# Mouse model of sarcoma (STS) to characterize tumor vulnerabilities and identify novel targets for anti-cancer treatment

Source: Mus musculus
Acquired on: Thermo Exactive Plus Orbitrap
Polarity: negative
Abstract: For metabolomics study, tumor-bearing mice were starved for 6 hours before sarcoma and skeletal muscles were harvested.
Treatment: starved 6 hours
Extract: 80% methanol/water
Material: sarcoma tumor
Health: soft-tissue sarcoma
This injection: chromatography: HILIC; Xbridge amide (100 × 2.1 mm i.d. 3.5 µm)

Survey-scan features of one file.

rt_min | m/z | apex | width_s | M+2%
7.16 | 227.067 | 1.9e4 | 5 | -
7.16 | 253.093 | 1.3e4 | 5 | -
7.16 | 188.011 | 1.1e4 | 14 | -
7.16 | 378.106 | 7.7e3 | 9 | -
7.18 | 347.113 | 2.4e5 | 7 | -
7.18 | 290.020 | 6.4e4 | 4 | -
7.18 | 165.005 | 5.9e4 | 5 | -
7.20 | 415.103 | 1.8e5 | 6 | -
7.20 | 293.040 | 1.3e5 | 6 | -
7.22 | 666.090 | 2.0e5 | 5 | -
7.22 | 646.049 | 1.7e5 | 10 | -
7.22 | 305.045 | 1.6e5 | 13 | -
7.22 | 127.000 | 1.0e5 | 6 | -
7.26 | 128.007 | 2.8e5 | 8 | -
7.26 | 771.065 | 2.3e5 | 10 | -
7.26 | 896.079 | 1.6e5 | 6 | -
7.26 | 124.765 | 1.3e5 | 7 | -
7.26 | 108.977 | 6.8e4 | 10 | -
7.26 | 773.060 | 5.9e4 | 8 | -
7.27 | 253.014 | 2.2e5 | 8 | -
7.27 | 999.614 | 2.0e5 | 5 | -
7.27 | 204.971 | 7.8e4 | 7 | -
7.27 | 493.017 | 7.4e4 | 7 | -
7.27 | 648.037 | 4.4e4 | 8 | -
7.29 | 128.002 | 1.2e5 | 10 | -
7.29 | 787.032 | 6.6e4 | 9 | -
7.31 | 536.997 | 1.9e5 | 6 | -
7.33 | 273.000 | 1.7e5 | 6 | -
7.33 | 286.978 | 1.3e5 | 6 | -
7.33 | 413.980 | 1.0e5 | 3 | -
7.35 | 146.082 | 1.9e5 | 7 | -
7.35 | 702.171 | 1.1e5 | 3 | -
7.35 | 304.980 | 6.5e4 | 5 | -
7.37 | 165.040 | 2.1e5 | 6 | -
7.37 | 415.103 | 1.7e5 | 8 | -
7.37 | 261.053 | 1.4e5 | 5 | -
7.37 | 321.061 | 1.0e5 | 5 | -
7.37 | 454.132 | 8.3e4 | 4 | -
7.37 | 198.075 | 7.5e4 | 5 | -
7.37 | 258.083 | 7.4e4 | 5 | -
7.37 | 274.061 | 6.9e4 | 7 | -
7.37 | 227.202 | 6.5e4 | 25 | -
7.37 | 263.068 | 6.4e4 | 5 | -
7.37 | 148.044 | 5.5e4 | 6 | -
7.37 | 239.986 | 5.3e4 | 6 | -
7.37 | 163.040 | 4.6e4 | 4 | -
7.37 | 224.008 | 4.4e4 | 5 | -
7.37 | 117.055 | 4.3e4 | 5 | -
7.37 | 210.959 | 2.4e4 | 7 | -
7.39 | 363.108 | 1.8e5 | 6 | -
7.39 | 251.103 | 8.2e4 | 7 | -
7.39 | 337.039 | 8.2e4 | 5 | -
7.39 | 115.053 | 8.0e4 | 5 | -
7.39 | 218.140 | 4.7e4 | 5 | -
7.39 | 327.123 | 4.3e4 | 6 | -
7.39 | 112.041 | 2.9e4 | 7 | -
7.39 | 267.102 | 2.8e4 | 5 | -
7.39 | 165.019 | 2.7e4 | 11 | -
7.41 | 256.068 | 2.8e5 | 6 | 16
7.41 | 196.059 | 2.4e5 | 7 | -
7.41 | 306.087 | 2.0e5 | 7 | -
7.41 | 128.072 | 1.9e5 | 6 | -
7.41 | 296.135 | 1.6e5 | 6 | -
7.41 | 119.035 | 1.5e5 | 4 | -
7.41 | 158.119 | 1.3e5 | 6 | -
7.41 | 818.595 | 1.1e5 | 20 | 14
7.41 | 442.193 | 1.0e5 | 6 | -
7.41 | 202.108 | 7.9e4 | 5 | -
7.41 | 262.130 | 7.2e4 | 6 | -
7.41 | 238.093 | 6.7e4 | 7 | -
7.41 | 155.010 | 6.2e4 | 12 | -
7.41 | 360.131 | 5.4e4 | 7 | -
7.41 | 792.580 | 4.3e4 | 17 | -
7.41 | 230.035 | 3.9e4 | 5 | -
7.41 | 507.186 | 3.8e4 | 5 | -
7.41 | 157.036 | 3.4e4 | 13 | -
7.41 | 221.060 | 3.3e4 | 5 | -
7.41 | 171.066 | 2.9e4 | 11 | -
7.41 | 258.146 | 2.5e4 | 6 | -
7.41 | 334.081 | 2.4e4 | 6 | -
7.41 | 892.612 | 2.4e4 | 13 | -
7.41 | 158.082 | 2.1e4 | 15 | -
7.41 | 279.233 | 1.5e4 | 10 | -
7.41 | 817.583 | 1.3e4 | 15 | -
7.43 | 195.045 | 3.0e5 | 7 | -
7.43 | 131.035 | 2.1e5 | 12 | -
7.43 | 196.054 | 6.5e4 | 10 | -
7.43 | 342.204 | 5.8e4 | 5 | -
7.43 | 259.130 | 4.9e4 | 15 | -
7.43 | 302.055 | 4.4e4 | 6 | -
7.43 | 309.040 | 3.7e4 | 7 | -
7.43 | 147.066 | 2.6e4 | 6 | -
7.43 | 357.110 | 2.6e4 | 6 | -
7.43 | 281.249 | 2.3e4 | 16 | -
7.43 | 416.022 | 2.2e4 | 15 | -
7.43 | 125.001 | 2.1e4 | 17 | -
7.43 | 135.045 | 1.9e4 | 12 | -
7.43 | 360.098 | 1.8e4 | 7 | -
7.43 | 105.019 | 1.8e4 | 7 | -
7.43 | 236.971 | 1.7e4 | 5 | -
7.43 | 790.543 | 1.5e4 | 11 | -
7.43 | 524.204 | 1.4e4 | 5 | -
7.43 | 403.103 | 1.3e4 | 5 | -
7.43 | 243.135 | 1.2e4 | 8 | -
7.45 | 369.121 | 1.4e5 | 7 | -
7.45 | 202.987 | 1.0e5 | 13 | -
7.45 | 173.093 | 1.0e5 | 7 | -
7.45 | 240.099 | 9.7e4 | 7 | -
7.45 | 163.061 | 8.3e4 | 7 | -
7.45 | 295.067 | 8.3e4 | 5 | -
7.45 | 244.130 | 7.8e4 | 13 | -
7.45 | 168.067 | 7.6e4 | 7 | -
7.45 | 187.010 | 7.1e4 | 16 | -
7.45 | 219.045 | 6.6e4 | 7 | -
7.45 | 256.236 | 5.3e4 | 18 | -
7.45 | 269.088 | 4.5e4 | 7 | -
7.45 | 180.034 | 4.3e4 | 8 | -
7.45 | 368.125 | 3.9e4 | 7 | -
7.45 | 281.126 | 3.8e4 | 6 | -
7.45 | 273.146 | 3.5e4 | 6 | -
7.45 | 292.544 | 3.4e4 | 7 | -
7.45 | 289.141 | 2.9e4 | 7 | -
7.45 | 234.976 | 2.7e4 | 16 | -
7.45 | 164.072 | 2.7e4 | 15 | -
7.45 | 352.155 | 2.5e4 | 5 | -
7.45 | 185.155 | 2.2e4 | 12 | -
7.45 | 353.157 | 2.2e4 | 5 | -
7.45 | 159.066 | 2.0e4 | 10 | -
7.45 | 227.067 | 2.0e4 | 13 | -
7.45 | 241.217 | 1.9e4 | 17 | -
7.45 | 293.114 | 1.7e4 | 7 | -
7.45 | 255.073 | 1.6e4 | 6 | -
7.45 | 343.037 | 1.6e4 | 10 | -
7.45 | 157.051 | 1.6e4 | 7 | -
7.45 | 218.067 | 1.6e4 | 9 | -
7.45 | 284.162 | 1.4e4 | 6 | -
7.45 | 293.176 | 1.3e4 | 8 | -
7.45 | 220.179 | 1.2e4 | 10 | -
7.45 | 198.101 | 1.2e4 | 10 | -
7.45 | 156.067 | 1.1e4 | 10 | -
7.47 | 165.040 | 3.0e5 | 9 | -
7.47 | 119.035 | 2.9e5 | 7 | -
7.47 | 220.996 | 1.1e5 | 16 | -
7.47 | 187.109 | 8.6e4 | 11 | -
7.47 | 242.052 | 7.7e4 | 10 | -
7.47 | 125.024 | 6.7e4 | 10 | -
7.47 | 126.905 | 5.3e4 | 11 | -
7.47 | 364.092 | 4.4e4 | 10 | -
7.47 | 283.029 | 4.1e4 | 12 | -
7.47 | 225.062 | 3.8e4 | 7 | -
7.47 | 232.975 | 3.7e4 | 13 | -
7.47 | 175.025 | 3.7e4 | 17 | -
7.47 | 196.002 | 3.1e4 | 13 | -
7.47 | 126.056 | 2.6e4 | 10 | -
7.47 | 171.103 | 2.3e4 | 15 | -
7.47 | 204.051 | 2.2e4 | 7 | -
7.47 | 231.036 | 2.1e4 | 9 | -
7.47 | 258.171 | 2.1e4 | 8 | -
7.47 | 227.104 | 1.8e4 | 6 | -
7.47 | 177.040 | 1.8e4 | 12 | -
7.47 | 189.077 | 1.6e4 | 7 | -
7.47 | 386.062 | 1.3e4 | 6 | -
7.49 | 239.077 | 3.1e5 | 10 | -
7.49 | 135.030 | 1.7e5 | 14 | -
7.49 | 359.120 | 1.5e5 | 6 | -
7.49 | 149.045 | 1.2e5 | 9 | -
7.49 | 366.109 | 1.2e5 | 7 | -
7.49 | 321.068 | 1.2e5 | 6 | 11
7.49 | 261.047 | 9.6e4 | 9 | -
7.49 | 156.991 | 8.0e4 | 16 | -
7.49 | 229.003 | 7.4e4 | 9 | -
7.49 | 356.060 | 6.3e4 | 7 | -
7.49 | 267.110 | 4.4e4 | 10 | -
7.49 | 145.051 | 3.7e4 | 7 | -
7.49 | 150.042 | 3.5e4 | 16 | -
7.49 | 115.040 | 3.5e4 | 12 | -
7.49 | 166.018 | 3.4e4 | 12 | -
7.49 | 293.045 | 3.1e4 | 9 | -
7.49 | 205.065 | 3.0e4 | 6 | -
7.49 | 155.046 | 2.8e4 | 11 | -
7.49 | 173.046 | 2.4e4 | 11 | -
7.49 | 158.127 | 2.3e4 | 21 | -
7.49 | 265.058 | 2.3e4 | 14 | -
7.49 | 129.056 | 2.2e4 | 16 | -
7.49 | 253.057 | 2.1e4 | 5 | -
7.49 | 377.100 | 2.0e4 | 5 | -
7.49 | 337.046 | 1.8e4 | 5 | -
7.49 | 277.025 | 1.8e4 | 5 | -
7.49 | 327.182 | 1.6e4 | 8 | -
7.49 | 394.103 | 1.6e4 | 6 | -
7.49 | 374.993 | 1.6e4 | 11 | -
7.49 | 111.009 | 1.5e4 | 12 | -
7.49 | 187.061 | 1.5e4 | 7 | -
7.49 | 151.026 | 1.5e4 | 10 | -
7.49 | 263.044 | 1.5e4 | 6 | -
7.49 | 261.059 | 1.4e4 | 5 | -
7.49 | 237.992 | 1.3e4 | 11 | -
7.49 | 175.061 | 1.3e4 | 8 | -
7.49 | 209.067 | 1.3e4 | 10 | -
7.49 | 868.612 | 1.2e4 | 11 | -
7.49 | 333.024 | 1.1e4 | 11 | -
7.49 | 842.596 | 1.1e4 | 11 | -
7.49 | 278.981 | 1.1e4 | 11 | -
7.49 | 298.024 | 9.8e3 | 6 | -
7.51 | 203.104 | 1.9e5 | 7 | -
7.51 | 103.040 | 1.8e5 | 7 | -
7.51 | 188.056 | 1.2e5 | 5 | -
7.51 | 291.049 | 9.7e4 | 9 | -
7.51 | 306.156 | 9.3e4 | 6 | -
7.51 | 236.078 | 7.6e4 | 7 | -
7.51 | 116.928 | 7.5e4 | 7 | -
7.51 | 541.157 | 6.9e4 | 6 | -
7.51 | 538.215 | 5.4e4 | 5 | -
7.51 | 219.098 | 5.1e4 | 9 | -
7.51 | 572.081 | 4.6e4 | 6 | -
7.51 | 337.078 | 4.2e4 | 7 | -
7.51 | 299.161 | 3.9e4 | 6 | -
7.51 | 416.143 | 3.8e4 | 7 | -
7.51 | 153.017 | 3.8e4 | 7 | -
7.51 | 425.111 | 3.8e4 | 10 | -
7.51 | 299.006 | 3.7e4 | 12 | -
7.51 | 145.014 | 3.6e4 | 12 | -
7.51 | 403.556 | 3.5e4 | 5 | -
7.51 | 217.014 | 3.3e4 | 10 | -
7.51 | 278.082 | 3.1e4 | 5 | -
7.51 | 123.902 | 2.8e4 | 13 | -
7.51 | 509.705 | 2.8e4 | 6 | -
7.51 | 304.228 | 2.7e4 | 16 | -
7.51 | 112.017 | 2.4e4 | 11 | -
7.51 | 605.174 | 2.3e4 | 4 | -
7.51 | 267.146 | 2.2e4 | 7 | -
7.51 | 226.083 | 2.2e4 | 9 | -
7.51 | 279.099 | 2.0e4 | 6 | -
7.51 | 189.088 | 1.9e4 | 6 | -
7.51 | 117.004 | 1.8e4 | 9 | -
7.51 | 162.956 | 1.7e4 | 6 | -
7.51 | 277.033 | 1.6e4 | 7 | -
7.51 | 189.979 | 1.6e4 | 6 | -
7.51 | 302.100 | 1.5e4 | 10 | -
7.51 | 201.039 | 1.3e4 | 9 | -
7.51 | 247.014 | 1.3e4 | 6 | -
7.51 | 281.070 | 1.2e4 | 6 | -
7.51 | 466.124 | 1.2e4 | 5 | -
7.51 | 208.985 | 1.0e4 | 6 | -
7.51 | 246.017 | 1.0e4 | 10 | -
7.51 | 205.160 | 1.0e4 | 11 | -
7.51 | 521.100 | 9.9e3 | 10 | -
7.53 | 664.119 | 2.3e5 | 6 | -
7.53 | 130.051 | 1.7e5 | 6 | -
7.53 | 129.019 | 1.6e5 | 6 | -
7.53 | 231.062 | 1.6e5 | 5 | -
7.53 | 110.985 | 1.4e5 | 13 | -
7.53 | 391.572 | 1.4e5 | 5 | -
7.53 | 784.155 | 1.0e5 | 5 | -
7.53 | 236.992 | 7.9e4 | 16 | -
7.53 | 166.984 | 6.4e4 | 19 | -
7.53 | 114.936 | 6.4e4 | 17 | -
7.53 | 331.556 | 6.0e4 | 5 | -
7.53 | 114.020 | 5.7e4 | 5 | -
7.53 | 286.051 | 5.6e4 | 6 | -
7.53 | 261.073 | 4.6e4 | 6 | -
7.53 | 120.012 | 4.5e4 | 7 | -
7.53 | 260.071 | 4.1e4 | 5 | -
7.53 | 282.120 | 3.4e4 | 5 | -
7.53 | 116.934 | 3.2e4 | 15 | -
7.53 | 368.077 | 2.9e4 | 5 | -
7.53 | 244.068 | 2.2e4 | 7 | -
7.53 | 157.087 | 1.8e4 | 17 | -
7.53 | 326.043 | 1.7e4 | 4 | -
7.53 | 160.977 | 1.6e4 | 6 | -
7.53 | 238.990 | 1.6e4 | 12 | -
7.53 | 256.996 | 1.4e4 | 5 | -
7.53 | 145.062 | 1.4e4 | 9 | -
7.53 | 245.134 | 9.2e3 | 7 | -
7.53 | 178.087 | 7.7e3 | 9 | -
7.55 | 308.099 | 2.5e5 | 6 | -
7.55 | 159.015 | 2.4e5 | 16 | 13
7.55 | 324.051 | 9.8e4 | 7 | -
7.55 | 215.005 | 8.6e4 | 6 | -
7.55 | 228.081 | 7.2e4 | 5 | -
7.55 | 230.982 | 7.0e4 | 6 | -
7.55 | 382.550 | 5.9e4 | 5 | -
7.55 | 538.706 | 5.9e4 | 5 | -
7.55 | 360.035 | 4.3e4 | 10 | -
7.55 | 258.073 | 4.2e4 | 6 | -
7.55 | 455.097 | 4.1e4 | 6 | -
7.55 | 382.022 | 4.1e4 | 6 | -
7.55 | 321.050 | 3.8e4 | 9 | -
7.55 | 382.101 | 3.6e4 | 5 | -
7.55 | 335.067 | 3.3e4 | 5 | -
7.55 | 240.000 | 2.8e4 | 17 | -
7.55 | 260.045 | 2.2e4 | 5 | -
7.55 | 328.637 | 2.2e4 | 5 | -
7.55 | 188.972 | 1.9e4 | 5 | -
7.55 | 339.010 | 1.8e4 | 5 | -
7.55 | 212.005 | 1.7e4 | 6 | -
7.55 | 346.162 | 1.5e4 | 5 | -
7.55 | 172.958 | 1.3e4 | 6 | -
7.57 | 386.034 | 5.7e4 | 5 | -
7.57 | 259.011 | 3.4e4 | 8 | -
7.57 | 377.059 | 2.2e4 | 7 | -
7.57 | 242.007 | 1.4e4 | 5 | -
7.59 | 368.038 | 2.0e5 | 6 | -
7.59 | 428.046 | 1.9e5 | 5 | -
7.59 | 152.002 | 1.6e5 | 5 | -
7.59 | 604.070 | 1.6e5 | 6 | -
7.59 | 580.049 | 1.5e5 | 5 | -
7.59 | 278.529 | 1.0e5 | 6 | -
7.59 | 574.060 | 1.0e5 | 6 | -
7.59 | 197.097 | 5.2e4 | 25 | -
7.59 | 284.268 | 4.1e4 | 19 | -
7.59 | 528.054 | 3.6e4 | 7 | -
7.59 | 232.094 | 3.6e4 | 5 | -
7.59 | 258.065 | 2.8e4 | 5 | -
7.59 | 132.067 | 1.9e4 | 6 | -
7.59 | 313.114 | 1.7e4 | 6 | -
7.61 | 429.020 | 2.4e5 | 6 | -
7.61 | 157.123 | 2.1e5 | 174 | -
7.61 | 253.009 | 2.1e5 | 6 | -
7.61 | 253.050 | 1.8e5 | 6 | -
7.61 | 252.997 | 1.7e5 | 5 | -
7.61 | 249.055 | 1.7e5 | 6 | -
7.61 | 534.063 | 1.4e5 | 5 | -
7.61 | 296.021 | 1.3e5 | 5 | -
7.61 | 213.017 | 1.3e5 | 7 | -
7.61 | 253.093 | 1.2e5 | 6 | -
7.61 | 367.066 | 1.1e5 | 6 | -
7.61 | 563.125 | 1.1e5 | 6 | -
7.61 | 498.043 | 1.1e5 | 6 | -
7.61 | 328.995 | 9.9e4 | 5 | -
7.61 | 336.051 | 7.1e4 | 7 | -
7.61 | 320.057 | 3.9e4 | 5 | -
7.61 | 341.109 | 3.8e4 | 4 | -
7.61 | 175.072 | 3.3e4 | 10 | -
7.61 | 237.099 | 3.2e4 | 6 | -
7.61 | 265.075 | 2.9e4 | 6 | -
7.61 | 573.078 | 2.9e4 | 6 | -
7.63 | 303.012 | 2.7e5 | 6 | -
7.63 | 244.014 | 2.2e5 | 3 | -
7.63 | 289.068 | 2.1e5 | 7 | -
7.63 | 546.064 | 1.3e5 | 6 | -
7.63 | 152.996 | 1.3e5 | 6 | -
7.63 | 245.114 | 1.0e5 | 12 | -
7.63 | 271.057 | 9.7e4 | 5 | -
7.63 | 352.045 | 8.0e4 | 6 | -
7.63 | 111.020 | 7.7e4 | 8 | -
7.63 | 212.981 | 6.8e4 | 6 | -
7.63 | 193.035 | 6.4e4 | 5 | -
7.63 | 242.991 | 5.7e4 | 6 | -
7.63 | 226.012 | 4.2e4 | 5 | -
7.63 | 223.082 | 4.0e4 | 6 | -
7.65 | 108.012 | 2.8e5 | 6 | -
7.65 | 288.066 | 2.8e5 | 6 | -
7.65 | 670.093 | 2.6e5 | 5 | -
7.65 | 399.011 | 2.5e5 | 6 | -
7.65 | 288.120 | 2.5e5 | 6 | -
7.65 | 431.092 | 2.3e5 | 5 | -
7.65 | 147.043 | 2.2e5 | 5 | -
7.65 | 327.130 | 2.1e5 | 6 | -
7.65 | 254.078 | 1.2e5 | 5 | -
7.65 | 280.023 | 1.2e5 | 5 | -
7.65 | 502.038 | 1.0e5 | 5 | -
7.65 | 359.016 | 9.9e4 | 5 | -
7.65 | 248.957 | 9.2e4 | 7 | -
7.65 | 283.103 | 8.3e4 | 5 | -
7.65 | 205.083 | 7.7e4 | 3 | -
7.65 | 154.018 | 6.5e4 | 5 | -
7.65 | 576.075 | 6.4e4 | 3 | -
7.65 | 210.089 | 4.9e4 | 8 | -
7.67 | 481.062 | 2.0e5 | 5 | -
7.67 | 427.006 | 1.9e5 | 8 | -
7.67 | 401.025 | 1.9e5 | 5 | -
7.67 | 566.124 | 1.6e5 | 6 | -
7.67 | 282.558 | 1.0e5 | 5 | -
7.69 | 384.994 | 2.3e5 | 5 | -
7.69 | 605.054 | 2.2e5 | 6 | -
7.69 | 535.049 | 2.1e5 | 6 | -
7.69 | 480.076 | 1.5e5 | 5 | -
7.69 | 136.964 | 1.5e5 | 7 | -
7.69 | 369.000 | 1.3e5 | 6 | -
7.69 | 273.002 | 1.0e5 | 9 | -
7.69 | 223.046 | 3.4e4 | 6 | -
7.71 | 111.256 | 1.9e5 | 5 | -
7.71 | 313.044 | 1.7e5 | 6 | -
7.71 | 547.048 | 9.2e4 | 5 | -
7.73 | 390.900 | 2.8e5 | 5 | -
7.73 | 366.027 | 2.1e5 | 5 | -
7.73 | 221.984 | 1.2e5 | 10 | -
7.73 | 210.028 | 8.3e4 | 7 | -
7.75 | 345.025 | 2.8e5 | 9 | -
7.75 | 871.323 | 2.4e5 | 6 | -
7.75 | 114.020 | 2.0e5 | 7 | -
7.75 | 314.906 | 2.0e5 | 7 | -
7.75 | 363.036 | 1.9e5 | 6 | -
7.75 | 275.089 | 1.8e5 | 5 | -
7.75 | 294.927 | 1.8e5 | 6 | -
7.75 | 272.054 | 1.7e5 | 5 | -
7.75 | 198.918 | 1.7e5 | 9 | -
7.75 | 462.068 | 1.7e5 | 5 | -
7.75 | 296.979 | 1.5e5 | 7 | -
